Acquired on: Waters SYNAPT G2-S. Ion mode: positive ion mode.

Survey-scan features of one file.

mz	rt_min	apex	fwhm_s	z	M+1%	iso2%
132.976	5.12	1.4e2	15	-	-	-
180.990	5.12	1.4e2	35	-	-	-
168.924	5.12	1.4e2	29	-	-	-
304.211	5.12	1.2e2	21	-	-	-
121.970	5.12	1.2e2	35	-	-	-
210.952	5.12	9.0e1	6	-	-	-
257.967	5.13	4.2e2	201	-	-	-
344.225	5.13	2.8e2	6	-	-	-
250.119	5.13	2.2e2	9	-	-	-
195.959	5.13	1.6e2	21	-	-	-
177.112	5.13	1.4e2	13	-	-	-
124.087	5.13	1.4e2	22	-	-	-
191.143	5.13	1.3e2	29	-	-	-
183.193	5.13	1.2e2	15	-	-	-
102.970	5.13	1.1e2	17	-	-	-
242.924	5.13	1.0e2	10	-	-	-
277.079	5.13	1.0e2	10	-	-	-
425.178	5.15	2.7e2	7	-	-	-
432.279	5.15	2.4e2	10	-	-	-
407.166	5.15	1.5e2	6	-	-	-
154.933	5.15	1.2e2	34	-	-	-
268.924	5.15	1.2e2	12	-	-	-
409.204	5.18	6.3e2	10	-	-	-
198.000	5.18	5.7e2	193	-	-	-
363.162	5.18	1.9e2	14	-	-	-
391.193	5.18	1.7e2	9	-	-	-
206.917	5.18	1.6e2	45	-	-	-
192.136	5.18	1.6e2	21	-	-	-
131.085	5.18	1.4e2	14	-	-	-
146.980	5.18	1.4e2	32	-	-	-
218.939	5.18	1.0e2	25	-	-	-
189.946	5.18	9.9e1	15	-	-	-
124.956	5.18	8.9e1	15	-	-	-
126.970	5.20	1.3e2	8	-	-	-
141.072	5.20	1.3e2	69	-	-	-
178.991	5.20	9.9e1	19	-	-	-
140.996	5.20	9.5e1	18	-	-	-
246.934	5.20	8.5e1	9	-	-	-
174.985	5.21	3.1e2	76	-	-	-
385.141	5.21	1.3e2	9	-	-	-
